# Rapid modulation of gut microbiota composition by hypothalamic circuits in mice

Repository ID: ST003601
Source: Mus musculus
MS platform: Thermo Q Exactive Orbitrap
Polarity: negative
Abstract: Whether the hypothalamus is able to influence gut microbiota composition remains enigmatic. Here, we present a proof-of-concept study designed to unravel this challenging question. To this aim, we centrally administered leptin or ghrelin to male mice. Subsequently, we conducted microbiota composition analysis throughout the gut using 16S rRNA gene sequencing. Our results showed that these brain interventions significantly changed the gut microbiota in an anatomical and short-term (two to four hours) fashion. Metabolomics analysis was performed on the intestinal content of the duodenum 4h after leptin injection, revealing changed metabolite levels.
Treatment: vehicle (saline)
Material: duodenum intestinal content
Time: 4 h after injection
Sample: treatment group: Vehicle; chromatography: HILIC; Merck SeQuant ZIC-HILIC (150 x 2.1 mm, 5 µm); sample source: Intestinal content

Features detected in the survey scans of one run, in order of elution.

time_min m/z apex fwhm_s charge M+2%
5.00 90.9816 1.6e5 75 - -
5.00 225.0077 1.3e5 43 - -
5.00 455.0977 1.0e5 13 - -
5.00 127.0162 8.7e4 49 - -
5.00 165.0314 8.3e4 56 - -
5.00 465.2989 6.4e4 23 - -
5.00 89.0280 4.6e4 20 - -
5.00 232.9320 2.7e4 33 - -
5.06 357.0553 5.7e5 16 1 -
5.06 756.3420 4.6e5 16 1 -
5.06 333.0940 4.5e5 16 - -
5.06 371.0056 3.2e5 16 - -
5.06 151.0327 2.0e5 26 - -
5.06 742.3599 1.4e5 16 - -
5.06 539.1811 1.1e5 20 - -
5.06 289.0845 1.1e5 16 - -
5.06 140.0365 1.1e5 39 - -
5.06 302.0452 8.9e4 13 - -
5.06 349.0891 7.5e4 13 - -
5.06 391.0993 6.2e4 13 - -
5.06 196.9765 5.7e4 39 - -
5.06 137.0004 5.3e4 66 - -
5.06 122.0260 4.5e4 49 - -
5.06 151.9998 4.4e4 127 - -
5.06 312.9290 4.2e4 43 - -
5.06 152.9971 3.4e4 26 - -
5.11 373.0028 1.6e5 13 - -
5.11 200.0570 1.4e5 13 - -
5.11 110.0260 1.3e5 16 - -
5.11 219.0147 1.1e5 62 - -
5.11 108.0214 1.1e5 16 - -
5.11 390.0980 5.2e4 13 - -
5.11 72.2684 5.1e4 13 - -
5.11 161.0113 4.2e4 23 - -
5.11 577.1594 3.3e4 20 - -
5.17 187.0037 2.5e5 16 - -
5.17 197.0321 2.5e5 13 - -
5.17 664.3029 2.3e5 16 1 -
5.17 615.3404 1.6e5 20 1 -
5.17 265.0188 1.6e5 16 - -
5.17 273.1088 1.4e5 20 - -
5.17 362.1026 1.0e5 16 - -
5.17 569.3328 8.8e4 13 - -
5.17 158.0469 8.7e4 26 - -
5.17 126.0321 7.9e4 26 - -
5.17 503.1551 7.9e4 20 - -
5.17 126.9303 5.6e4 108 - -
5.17 229.0874 5.0e4 98 - -
5.17 91.0199 3.6e4 84 - -
5.22 229.0063 2.2e5 62 - -
5.22 188.0935 7.7e4 13 - -
5.22 279.2328 7.5e4 30 - -
5.28 90.9806 1.4e5 20 - -
5.28 432.1889 5.9e4 13 - -
5.33 706.3131 1.6e5 45 - -
5.33 236.0528 1.1e5 13 - -
5.33 155.0473 6.2e4 26 - -
5.33 194.9894 5.5e4 143 - -
5.33 106.0057 5.1e4 137 - -
5.33 90.9907 3.0e4 20 - -
5.33 136.0164 2.6e4 29 - -
5.33 666.1622 2.1e4 19 - -
5.38 132.8690 6.5e5 32 - -
5.38 129.0206 4.3e5 75 - -
5.38 182.9983 3.1e5 26 - -
5.38 163.0622 2.7e5 16 - -
5.38 182.9731 5.9e4 23 - -
5.38 239.0598 5.7e4 36 - -
5.44 134.8663 3.5e5 32 - -
5.44 145.0153 2.9e5 16 - -
5.44 136.8642 1.9e5 32 - -
5.44 251.0785 9.9e4 16 - -
5.49 182.9828 3.6e5 36 - -
5.49 183.0052 9.8e4 36 - -
5.65 239.9974 5.4e4 39 - -
5.65 71.7951 3.1e4 29 - -
5.65 82.3787 2.3e4 16 - -
5.71 514.3692 8.2e4 35 - -
5.71 671.4670 3.7e4 36 - -
5.76 158.0833 3.8e4 62 - -
5.76 277.9975 3.0e4 29 - -
5.81 473.1456 3.2e5 13 - -
5.81 514.6033 8.9e4 26 - -
5.87 514.2225 2.0e5 22 - -
5.87 168.9822 8.0e4 22 - -
5.92 128.5744 7.2e5 29 - -
5.92 337.0388 8.1e4 13 - -
6.03 556.3323 1.7e5 16 - -
6.03 91.9900 1.2e5 26 - -
6.03 79.9563 5.0e4 52 - -
6.08 357.0797 5.9e5 10 - -
6.08 90.9814 1.8e5 104 - -
6.08 91.9913 1.5e5 19 - -
6.14 127.0162 4.3e4 20 - -
6.19 226.9968 7.7e5 13 - -
6.19 86.0000 5.2e5 30 - -
6.19 718.3603 4.8e5 10 - -
6.19 254.0144 4.0e5 13 - -
6.19 175.0257 3.4e5 20 - -
6.19 528.2627 2.7e5 16 1 -
